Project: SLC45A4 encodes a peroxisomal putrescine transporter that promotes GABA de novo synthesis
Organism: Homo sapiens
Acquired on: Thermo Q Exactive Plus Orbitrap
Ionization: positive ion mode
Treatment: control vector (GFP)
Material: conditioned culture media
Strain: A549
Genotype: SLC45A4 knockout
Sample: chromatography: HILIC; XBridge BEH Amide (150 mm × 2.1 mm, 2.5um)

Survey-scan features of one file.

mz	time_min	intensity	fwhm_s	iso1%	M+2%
377.882	9.54	4.5e4	5	-	-
112.076	9.54	4.4e4	41	-	-
199.046	9.54	4.2e4	6	-	-
400.254	9.54	3.7e4	4	-	-
309.217	9.54	3.7e4	6	-	-
437.815	9.55	5.7e4	5	-	-
276.196	9.55	5.0e4	8	-	-
218.139	9.55	3.8e4	3	-	-
184.035	9.55	9.2e4	8	-	-
133.028	9.55	7.6e4	6	-	-
355.233	9.55	4.9e4	44	-	-
235.951	9.55	4.7e4	4	-	-
382.837	9.56	1.4e5	8	-	-
240.906	9.56	9.8e4	7	-	-
259.154	9.56	7.7e4	103	-	-
238.180	9.56	6.4e4	387	-	-
243.064	9.56	5.1e4	63	-	-
256.263	9.56	4.9e4	68	-	-
198.113	9.56	4.9e4	89	-	-
185.117	9.56	3.9e4	12	-	-
211.097	9.56	3.9e4	5	-	-
158.081	9.56	3.8e4	4	-	-
404.249	9.56	3.8e4	5	-	-
157.050	9.56	5.3e4	111	-	-
167.107	9.57	4.9e4	64	-	-
179.128	9.57	3.9e4	4	-	-
297.217	9.58	1.2e5	84	-	-
371.316	9.58	1.1e5	38	-	-
138.030	9.58	7.6e4	22	-	-
206.102	9.58	4.8e4	44	-	-
244.227	9.58	4.2e4	19	-	-
270.279	9.58	3.9e4	4	-	-
227.175	9.58	3.8e4	38	-	-
162.113	9.58	3.8e4	5	-	-
226.165	9.58	3.8e4	6	-	-
294.155	9.58	1.8e5	208	-	-
200.128	9.58	1.6e5	110	-	-
315.123	9.58	1.5e5	178	-	-
388.342	9.58	8.5e4	73	-	-
419.316	9.58	7.5e4	36	-	-
168.102	9.58	7.4e4	183	-	-
196.097	9.58	6.6e4	51	-	-
442.147	9.58	6.3e4	6	-	-
393.265	9.58	6.3e4	128	-	-
210.113	9.58	5.8e4	55	-	-
264.884	9.58	5.7e4	7	-	-
119.086	9.58	5.6e4	207	-	-
164.092	9.58	5.2e4	166	-	-
198.062	9.58	5.0e4	15	-	-
179.118	9.58	4.7e4	78	-	-
267.195	9.58	4.3e4	10	-	-
184.097	9.58	4.1e4	11	-	-
262.165	9.58	3.9e4	16	-	-
323.197	9.58	3.8e4	10	-	-
140.045	9.59	9.2e4	27	-	-
185.081	9.59	4.6e4	23	-	-
109.102	9.59	3.9e4	11	-	-
240.131	9.59	4.8e4	89	-	-
183.076	9.59	4.2e4	12	-	-
154.123	9.60	4.8e4	24	-	-
154.086	9.60	3.9e4	8	-	-
278.132	9.60	3.7e4	7	-	-
195.114	9.61	9.7e4	388	-	-
206.129	9.61	4.8e4	96	-	-
481.317	9.61	4.2e4	8	-	-
169.086	9.61	3.7e4	7	-	-
158.056	9.62	6.6e4	21	-	-
305.159	9.62	5.8e4	109	-	-
180.095	9.62	4.6e4	277	-	-
680.442	9.62	4.6e4	94	-	-
302.269	9.62	4.4e4	18	-	-
168.066	9.62	4.2e4	13	-	-
95.086	9.62	3.7e4	19	-	-
182.067	9.62	9.4e4	472	-	-
354.264	9.62	4.5e4	28	-	-
191.091	9.62	4.5e4	119	-	-
143.082	9.62	4.3e4	104	-	-
266.160	9.62	4.3e4	44	-	-
173.067	9.62	4.2e4	18	-	-
180.894	9.62	4.1e4	6	-	-
183.113	9.62	3.8e4	13	-	-
164.079	9.63	5.7e4	231	-	-
213.087	9.63	5.6e4	8	-	-
278.211	9.63	5.0e4	96	-	-
227.128	9.63	4.3e4	29	-	-
326.196	9.63	4.1e4	16	-	-
302.196	9.63	4.1e4	26	-	-
298.101	9.64	2.0e5	7	-	-
392.264	9.64	1.2e5	28	-	-
249.073	9.64	1.2e5	18	-	-
222.062	9.64	1.1e5	27	-	-
294.206	9.64	9.9e4	32	-	-
344.157	9.64	7.6e4	113	-	-
231.098	9.64	6.6e4	6	-	-
188.092	9.64	4.6e4	102	-	-
182.081	9.64	4.5e4	15	-	-
386.239	9.64	4.5e4	92	-	-
113.054	9.64	4.5e4	33	-	-
309.217	9.64	4.1e4	11	-	-
202.107	9.64	3.9e4	8	-	-
